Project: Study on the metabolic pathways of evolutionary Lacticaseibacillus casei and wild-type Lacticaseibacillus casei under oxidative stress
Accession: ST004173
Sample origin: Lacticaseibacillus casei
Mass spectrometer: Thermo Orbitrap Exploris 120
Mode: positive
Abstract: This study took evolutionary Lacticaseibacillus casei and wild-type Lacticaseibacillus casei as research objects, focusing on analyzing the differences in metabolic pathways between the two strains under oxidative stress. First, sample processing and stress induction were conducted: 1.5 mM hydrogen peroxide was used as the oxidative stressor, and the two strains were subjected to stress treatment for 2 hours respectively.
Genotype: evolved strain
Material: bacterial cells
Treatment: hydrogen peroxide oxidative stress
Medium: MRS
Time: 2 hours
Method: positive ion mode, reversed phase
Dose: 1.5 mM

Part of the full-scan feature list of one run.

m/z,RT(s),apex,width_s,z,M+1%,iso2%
606.457,424,4.8e6,3,1,43,8
618.518,424,3.4e6,46,-,-,-
492.844,424,3.2e6,4,1,22,-
601.519,424,3.0e6,67,-,-,-
963.702,424,3.0e6,4,-,-,-
688.609,424,2.3e6,95,1,48,-
898.649,424,2.0e6,3,1,51,-
853.588,424,1.9e6,3,1,30,-
575.503,424,1.7e6,24,-,-,-
519.139,424,2.7e6,28,1,48,-
207.124,424,1.7e6,86,-,-,-
124.087,425,1.1e7,8,-,-,-
562.431,425,4.2e6,4,1,33,-
336.290,425,3.6e6,3,1,24,-
518.405,425,3.5e6,4,1,32,-
672.468,425,2.7e6,4,-,-,-
809.562,425,2.2e6,3,1,26,-
854.622,425,1.9e6,3,1,52,17
91.844,425,1.7e6,3,-,-,-
918.672,426,8.8e6,5,1,54,-
523.361,426,5.8e6,7,1,28,-
479.334,426,4.9e6,4,1,31,-
474.379,426,2.7e6,4,1,30,-
923.628,426,4.9e6,5,1,66,-
810.596,426,2.2e6,3,1,57,-
86.952,426,2.0e6,3,-,-,-
765.535,427,3.2e6,3,1,24,-
628.442,427,4.0e6,3,1,44,12
721.509,428,2.6e6,3,-,-,-
633.397,428,2.6e6,4,1,40,-
561.860,428,1.7e6,8,2,59,-
766.570,428,1.9e6,3,1,50,21
101.071,428,1.3e7,10,-,-,-
146.980,428,2.2e6,74,-,-,-
82.060,428,1.8e6,3,-,-,-
538.163,429,5.5e6,17,-,-,-
584.415,429,5.1e6,4,1,38,8
874.646,429,1.2e7,5,1,50,16
124.087,429,9.2e6,11,-,-,-
540.389,429,6.2e6,3,1,33,7
545.345,429,1.2e7,4,1,30,7
879.601,429,7.5e6,4,1,66,26
589.371,429,6.0e6,3,1,40,12
501.319,429,1.2e7,3,1,30,5
496.363,429,4.8e6,4,1,35,-
677.483,429,2.2e6,3,1,30,-
541.862,429,1.8e6,9,-,-,-
452.337,430,2.0e6,4,-,-,-
457.292,430,4.9e6,3,1,25,-
247.166,430,3.9e6,68,-,-,-
87.055,430,3.3e6,79,-,-,-
519.849,431,1.8e6,9,-,-,-
764.522,431,2.3e6,15,-,-,-
539.163,431,2.0e6,18,-,-,-
837.579,431,2.0e6,6,-,-,-
726.462,432,3.7e6,26,1,58,-
830.620,432,1.1e7,5,1,51,14
606.457,432,9.1e6,3,1,38,9
611.413,432,9.3e6,3,1,34,10
835.575,432,8.2e6,5,1,62,-
74.096,432,6.1e6,50,-,-,-
763.518,432,4.3e6,26,-,-,-
706.496,432,3.3e6,44,-,-,-
693.564,433,5.9e6,19,1,44,-
217.104,433,2.7e6,63,-,-,-
112.520,433,1.9e6,1,-,-,-
567.387,433,7.0e6,3,1,33,8
885.553,433,1.9e6,7,1,62,28
841.527,433,1.9e6,7,1,54,28
562.431,434,5.1e6,3,1,36,-
523.360,434,5.4e6,4,1,31,-
474.379,434,2.1e6,3,1,30,-
685.962,434,2.0e6,3,-,-,-
687.938,434,1.9e6,4,2,113,-
518.405,434,3.1e6,4,1,36,-
797.501,434,1.8e6,7,-,-,-
479.334,435,4.4e6,3,1,31,-
435.308,435,2.3e6,4,1,26,-
786.594,435,9.4e6,6,1,46,14
791.549,435,6.2e6,5,1,65,23
665.925,436,3.2e6,4,2,85,-
663.949,436,2.6e6,4,1,15,-
545.345,436,3.3e6,3,-,-,-
589.371,436,2.0e6,3,-,-,-
224.128,437,6.0e6,12,1,12,-
317.233,437,3.2e6,6,1,26,-
358.259,437,2.3e6,6,1,23,-
118.086,437,1.2e7,23,1,5,-
646.390,437,2.0e6,3,2,75,-
540.390,437,1.7e6,4,1,35,-
643.912,437,5.7e6,4,2,72,-
641.435,437,5.6e6,4,2,75,-
501.319,437,3.2e6,3,1,32,-
748.523,438,2.3e6,6,-,-,-
807.616,438,1.9e6,5,1,67,-
73.089,438,2.1e6,6,-,-,-
624.879,438,2.0e6,2,2,44,-
621.899,439,7.7e6,3,2,68,-
742.568,439,5.5e6,4,1,45,-
747.523,439,3.5e6,5,-,-,-
619.422,439,9.0e6,3,2,60,-
763.991,439,1.7e6,3,-,-,-
624.377,439,2.4e6,3,-,-,-
223.988,440,7.7e6,7,-,-,-
597.408,440,6.4e6,3,2,63,-
599.886,440,5.8e6,3,2,67,-
111.014,440,4.3e6,3,-,-,-
602.364,440,2.2e6,3,-,-,-
358.235,440,2.2e6,4,-,-,-
286.906,440,7.0e6,6,1,23,19
422.728,440,3.2e6,4,-,-,-
337.722,440,2.9e6,4,-,-,-
176.953,440,2.7e6,6,-,-,-
325.937,440,2.7e6,6,-,-,-
359.739,440,2.2e6,2,-,-,-
89.008,440,9.3e6,1,-,-,-
112.518,440,3.8e6,2,-,-,-
338.229,440,3.7e6,4,-,-,-
442.243,440,3.5e6,3,1,38,-
133.033,440,2.7e6,2,-,-,-
384.768,440,2.5e6,3,2,44,-
401.217,440,1.1e7,4,2,56,-
421.730,440,5.6e6,4,2,64,-
402.215,440,5.0e6,3,2,53,-
357.734,440,4.2e6,4,-,-,-
358.743,440,3.6e6,4,2,54,-
338.217,440,2.5e6,3,2,49,-
345.734,440,2.4e6,3,2,39,-
337.220,441,6.8e6,4,-,-,-
285.911,441,2.7e6,6,-,-,-
577.872,441,2.6e6,3,2,62,-
291.890,441,2.6e6,3,-,-,-
243.884,441,2.5e6,6,-,-,-
95.044,441,2.3e6,3,-,-,-
608.342,441,2.3e6,2,1,48,-
364.254,441,2.0e6,2,2,54,-
379.256,441,1.8e6,4,2,58,-
328.215,441,1.8e6,3,2,45,-
423.230,441,1.7e6,3,2,42,-
575.897,441,1.7e6,4,-,-,-
332.916,441,4.6e6,3,-,-,-
334.912,441,3.5e6,3,-,-,-
115.964,441,3.1e6,3,-,-,-
211.010,441,2.5e6,4,-,-,-
132.032,441,2.2e6,4,-,-,-
94.545,441,2.0e6,1,-,-,-
140.996,441,1.3e7,3,-,-,-
132.035,441,1.1e7,4,-,-,-
73.532,441,1.0e7,3,-,-,-
226.012,441,1.0e7,3,1,8,37
156.991,441,9.0e6,4,1,5,44
188.978,441,8.0e6,4,-,-,-
167.986,441,6.9e6,4,-,-,-
92.006,441,6.3e6,3,-,-,-
113.518,441,6.1e6,3,-,-,-
133.530,441,5.4e6,4,-,-,-
100.014,441,4.6e6,3,-,-,-
93.503,441,3.2e6,5,-,-,-
82.537,441,3.0e6,3,-,-,-
143.981,441,2.5e6,3,-,-,-
293.885,441,2.5e6,3,-,-,-
190.978,441,2.3e6,4,-,-,-
140.962,441,2.1e6,3,-,-,-
98.961,441,1.9e6,3,-,-,-
185.983,442,1.1e7,3,-,-,-
122.547,442,1.1e7,1,-,-,-
133.033,442,4.5e6,2,-,-,-
70.991,442,4.3e6,3,-,-,-
101.509,442,4.0e6,3,-,-,-
78.999,442,3.7e6,3,-,-,-
119.528,442,3.1e6,3,-,-,-
208.015,442,2.7e6,3,-,-,-
181.014,442,2.5e6,4,-,-,-
120.025,442,2.1e6,4,-,-,-
392.231,442,1.9e6,3,2,70,-
112.517,442,6.6e6,2,-,-,-
142.991,442,5.6e6,3,-,-,-
92.005,442,3.7e6,3,-,-,-
104.030,442,3.3e6,1,-,-,-
144.957,442,2.3e6,3,-,-,-
575.395,442,2.1e6,3,1,22,-
161.970,442,1.9e6,3,-,-,-
100.011,442,6.7e6,2,-,-,-
130.521,442,5.3e6,1,-,-,-
181.988,442,4.2e6,3,-,-,-
184.002,442,3.5e6,4,-,-,-
157.988,442,3.0e6,3,-,-,-
328.234,442,2.2e6,2,2,65,-
273.917,442,2.0e6,3,-,-,-
195.993,442,4.2e6,5,-,-,-
98.014,442,3.8e6,3,-,-,-
123.049,442,2.2e6,3,-,-,-
82.022,443,1.3e7,3,-,-,-
70.013,443,4.1e6,4,-,-,-
110.542,443,2.4e6,3,-,-,-
82.019,443,2.6e6,3,-,-,-
102.532,443,2.2e6,4,-,-,-
83.517,443,3.9e6,3,-,-,-
119.014,443,3.3e6,4,-,-,-
225.911,443,2.4e6,4,-,-,-
130.522,443,6.6e6,3,-,-,-
174.957,443,4.8e6,6,-,-,-
201.976,443,4.8e6,4,-,-,-
110.008,443,3.0e6,3,-,-,-
203.971,443,2.0e6,4,-,-,-
82.022,444,7.5e6,2,-,-,-
266.938,444,5.5e6,4,1,13,-
100.510,444,5.7e6,3,-,-,-
122.547,445,7.7e6,3,-,-,-
149.988,445,1.7e6,5,-,-,-
116.524,445,2.5e6,5,-,-,-
83.060,445,2.2e6,1,-,-,-
89.507,446,9.3e6,5,-,-,-
113.017,447,4.3e6,2,-,-,-
100.510,447,2.3e6,4,-,-,-
88.076,448,4.8e6,5,-,-,-
89.008,448,2.9e6,15,-,-,-
282.910,449,2.2e6,7,1,17,-
98.512,451,2.4e6,1,-,-,-
91.505,451,4.6e6,2,-,-,-
110.020,452,1.2e7,12,-,-,-
118.086,452,6.9e6,13,-,-,-
98.512,452,2.5e6,5,-,-,-
83.060,452,2.2e6,6,-,-,-
89.507,453,1.1e7,5,-,-,-
81.521,456,1.2e7,7,-,-,-
89.507,456,9.9e6,2,-,-,-
83.060,457,2.5e6,19,-,-,-
110.020,460,8.7e6,1,-,-,-
90.526,461,1.8e6,3,-,-,-
98.512,462,2.8e6,4,-,-,-
110.020,462,7.7e6,2,-,-,-
112.018,462,7.5e6,5,-,-,-
88.076,464,4.8e6,16,-,-,-
118.086,464,6.5e6,3,-,-,-
98.512,465,3.3e6,3,-,-,-
110.020,465,8.9e6,3,-,-,-
118.086,466,6.3e6,3,-,-,-
88.076,466,4.7e6,2,-,-,-
98.512,467,4.1e6,2,-,-,-
130.966,468,2.1e6,9,1,3,-
98.512,468,4.1e6,1,-,-,-
110.020,469,1.1e7,2,-,-,-
88.076,471,4.5e6,2,-,-,-
88.076,474,4.4e6,2,-,-,-
98.512,474,6.3e6,6,-,-,-
130.966,475,2.3e6,10,-,-,-
141.959,476,1.8e6,14,-,-,-
112.018,476,3.8e6,2,-,-,-
110.020,478,1.1e7,4,-,-,-
118.086,478,6.0e6,4,-,-,-
98.512,478,6.8e6,4,-,-,-
